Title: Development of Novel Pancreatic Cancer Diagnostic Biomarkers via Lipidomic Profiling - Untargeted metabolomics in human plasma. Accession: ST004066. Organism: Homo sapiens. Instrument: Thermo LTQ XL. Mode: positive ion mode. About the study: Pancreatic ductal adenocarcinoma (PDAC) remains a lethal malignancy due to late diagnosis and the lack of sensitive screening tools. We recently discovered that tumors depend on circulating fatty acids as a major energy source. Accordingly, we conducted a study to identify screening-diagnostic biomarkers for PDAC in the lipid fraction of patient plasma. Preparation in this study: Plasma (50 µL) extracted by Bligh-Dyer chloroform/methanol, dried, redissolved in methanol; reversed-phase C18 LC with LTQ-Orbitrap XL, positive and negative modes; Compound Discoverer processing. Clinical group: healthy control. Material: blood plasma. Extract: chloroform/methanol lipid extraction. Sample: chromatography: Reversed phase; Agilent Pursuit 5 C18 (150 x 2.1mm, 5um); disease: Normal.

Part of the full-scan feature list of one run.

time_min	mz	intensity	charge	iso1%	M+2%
0.44	83.046	6.7e5	-	-	-
0.46	161.012	1.0e6	-	-	-
0.93	161.011	8.8e5	-	-	-
1.01	260.192	6.4e5	-	-	-
1.02	121.122	5.1e7	-	-	-
1.02	62.068	5.7e5	-	-	-
1.07	162.112	1.8e6	-	-	-
1.07	138.906	1.4e6	-	-	-
1.09	80.947	2.1e6	-	-	-
1.09	96.921	1.0e6	-	-	-
1.09	116.070	1.2e6	-	-	-
1.16	301.140	1.6e7	1	16	-
1.16	203.052	9.6e6	-	-	-
1.16	281.171	3.9e6	-	-	-
1.16	219.026	3.1e6	-	-	-
1.16	99.041	2.1e6	-	-	-
1.16	216.922	1.9e6	-	-	-
1.16	140.068	1.8e6	-	-	-
1.16	114.066	1.4e6	-	-	-
1.17	118.086	4.0e6	-	-	-
1.18	83.046	1.1e7	-	-	-
1.19	90.976	5.6e6	-	-	-
1.19	106.950	1.5e6	-	-	-
1.20	158.963	4.0e6	-	-	-
1.20	226.951	3.4e6	-	-	-
1.20	317.114	3.2e6	-	-	-
1.20	242.925	1.6e6	-	-	-
1.29	132.101	7.3e6	-	-	-
1.29	157.083	3.2e6	-	-	-
1.29	166.086	2.5e6	-	-	-
1.33	245.135	2.1e6	-	-	-
1.37	145.017	1.2e6	-	-	-
1.41	205.076	1.3e6	-	-	-
1.41	399.244	1.3e6	-	-	-
1.41	280.162	1.1e6	-	-	-
1.45	229.140	6.6e6	-	-	-
1.47	207.158	6.8e6	-	-	-
1.47	224.185	2.6e6	-	-	-
1.48	205.080	1.4e6	-	-	-
1.48	163.132	1.3e6	-	-	-
1.49	359.203	2.2e6	-	-	-
1.50	391.229	1.7e6	-	-	-
1.56	121.122	4.4e7	-	-	-
1.62	399.244	1.8e6	-	-	-
1.66	398.240	8.4e6	-	-	-
1.71	376.258	4.3e7	1	23	-
1.72	393.285	2.4e7	1	23	-
1.72	61.064	1.4e7	-	-	-
2.05	316.247	1.1e6	-	-	-
2.06	145.017	1.4e6	-	-	-
2.19	260.237	4.0e6	-	-	-
2.32	121.122	5.2e7	1	7	-
2.32	103.111	2.3e7	1	7	-
2.32	79.075	5.5e6	-	-	-
2.32	205.074	1.9e6	-	-	-
2.32	135.101	1.6e6	-	-	-
2.35	260.193	7.1e5	-	-	-
2.73	302.143	1.1e6	-	-	-
2.78	288.289	4.9e6	-	-	-
2.85	313.143	1.3e6	-	-	-
2.87	259.190	2.0e7	-	-	-
2.87	281.171	5.5e6	-	-	-
2.87	276.216	2.0e6	-	-	-
2.88	185.117	1.6e6	-	-	-
2.96	279.158	2.6e7	1	17	-
2.96	301.140	8.6e6	1	17	-
2.96	205.085	5.9e6	-	-	-
2.96	149.023	3.8e6	-	-	-
2.96	287.221	8.8e5	-	-	-
3.03	288.289	3.4e6	-	-	-
3.04	393.310	2.7e7	1	25	-
3.04	415.292	1.2e6	-	-	-
3.08	290.283	4.9e6	-	-	-
3.26	199.169	2.4e7	1	13	-
3.26	287.221	2.1e7	1	18	-
3.26	304.248	1.4e7	1	17	-
3.26	309.203	9.9e6	-	-	-
3.26	111.116	5.1e6	-	-	-
3.32	247.226	2.7e6	-	-	-
3.32	264.253	1.3e6	-	-	-
3.38	135.101	1.0e6	-	-	-
3.38	104.115	1.0e6	-	-	-
3.38	260.193	7.0e5	-	-	-
3.39	302.143	1.2e6	-	-	-
3.39	281.171	1.1e6	-	-	-
3.47	468.308	2.0e6	-	-	-
3.47	316.320	1.0e6	-	-	-
3.49	542.323	1.2e6	-	-	-
3.51	309.203	9.2e5	-	-	-
3.51	260.193	7.2e5	-	-	-
3.60	494.323	2.9e6	-	-	-
3.69	316.320	3.0e6	-	-	-
3.72	568.338	1.4e6	-	-	-
3.74	544.339	2.0e6	-	-	-
3.78	520.338	1.3e7	1	27	-
3.80	214.252	1.1e6	-	-	-
3.81	288.268	1.1e6	-	-	-
3.91	275.257	1.3e6	-	-	-
3.95	518.320	1.4e6	-	-	-
3.98	496.338	2.8e7	1	26	4
4.05	316.320	2.2e6	-	-	-
4.05	318.314	1.8e6	-	-	-
4.07	522.353	1.2e7	1	27	-
4.07	289.273	1.1e6	-	-	-
4.12	230.247	5.9e6	-	-	-
4.15	279.158	1.7e7	1	17	-
4.15	325.309	7.7e6	-	-	-
4.15	205.085	3.6e6	-	-	-
4.15	480.343	3.1e6	-	-	-
4.15	283.262	1.6e6	-	-	-
4.15	365.301	1.4e6	-	-	-
4.16	256.263	9.5e6	-	-	-
4.20	343.320	5.2e6	-	-	-
4.20	301.140	3.8e6	-	-	-
4.20	326.312	1.8e6	-	-	-
4.21	510.354	2.2e6	-	-	-
4.25	482.360	3.3e6	-	-	-
4.25	269.226	3.3e6	-	-	-
4.26	282.278	9.2e6	1	19	-
4.29	270.278	2.7e6	-	-	-
4.29	228.232	1.8e7	1	15	-
4.29	346.273	3.2e6	-	-	-
4.30	303.289	4.8e6	-	-	-
4.33	199.168	1.2e6	-	-	-
4.36	284.294	1.5e6	-	-	-
4.36	283.272	1.3e6	-	-	-
4.38	122.125	1.5e6	-	-	-
4.39	546.351	3.8e6	1	26	-
4.42	228.195	7.3e5	-	-	-
4.43	524.369	1.6e7	1	27	4
4.43	135.101	7.3e5	-	-	-
4.48	298.309	1.1e7	1	20	-
4.52	242.247	5.3e6	-	-	-
4.53	228.195	1.5e6	-	-	-
4.54	270.278	1.5e7	1	18	-
4.54	149.023	4.1e6	-	-	-
4.58	199.168	6.9e5	-	-	-
4.63	413.265	7.0e6	1	24	-
4.63	284.294	5.6e6	-	-	-
4.65	391.283	3.3e7	1	26	-
4.69	473.316	2.2e6	-	-	-
4.70	310.309	1.5e7	1	21	-
4.70	371.315	6.1e6	1	25	-
4.70	332.291	2.7e6	-	-	-
4.73	312.325	3.8e6	-	-	-
4.75	298.309	2.3e6	-	-	-
4.76	257.266	8.7e6	-	-	-
4.78	256.262	4.7e7	-	-	-
4.78	325.309	9.2e5	-	-	-
4.81	122.125	1.1e6	-	-	-
4.82	336.325	4.9e6	1	24	-
4.82	311.305	1.4e6	-	-	-
4.83	301.140	2.8e6	-	-	-
4.85	199.169	7.7e5	-	-	-
4.88	135.101	5.3e5	-	-	-
4.89	282.278	1.3e6	-	-	-
4.89	270.278	3.3e6	-	-	-
4.94	326.340	1.1e7	1	22	-
4.96	407.384	2.3e6	-	-	-
4.99	408.388	5.5e5	-	-	-
5.02	298.309	1.2e7	1	20	-
5.02	270.278	3.4e6	-	-	-
5.04	352.356	6.3e5	-	-	-
5.06	312.325	1.1e6	-	-	-
5.14	360.322	4.6e6	-	-	-
5.14	675.674	2.4e6	1	46	-
5.15	98.984	1.0e6	-	-	-
5.16	435.358	2.0e7	1	27	-
5.16	323.233	1.9e6	-	-	-
5.16	457.340	1.4e6	-	-	-
5.16	361.326	1.0e6	-	-	-
5.17	338.341	4.1e7	1	24	-
5.23	340.356	5.6e6	1	23	-
5.23	366.322	1.5e6	-	-	-
5.26	284.294	4.4e7	1	20	-
5.26	400.341	1.7e6	-	-	-
5.26	391.283	1.6e6	-	-	-
5.32	298.309	1.3e6	-	-	-
5.32	122.125	9.0e5	-	-	-
5.32	340.320	7.4e5	-	-	-
5.35	199.169	5.3e5	-	-	-
5.38	242.283	5.9e6	1	16	-
5.52	308.294	1.8e6	-	-	-
5.52	536.429	1.0e6	-	-	-
5.52	494.565	5.6e5	-	-	-
5.52	258.278	2.8e7	1	18	-
5.52	301.140	3.0e6	-	-	-
5.52	281.171	6.0e5	-	-	-
5.53	426.356	8.6e5	-	-	-
5.58	429.371	1.0e6	-	-	-
5.63	340.356	1.6e6	-	-	-
5.65	366.372	1.1e6	-	-	-
5.71	675.542	1.7e6	1	39	-
5.80	442.352	1.6e6	1	25	-
5.83	701.556	1.3e6	1	39	-
5.83	312.325	4.4e5	-	-	-
5.86	259.281	1.9e6	-	-	-
5.87	287.220	3.4e5	-	-	-
5.90	302.143	3.7e5	-	-	-
5.91	536.430	3.7e5	-	-	-
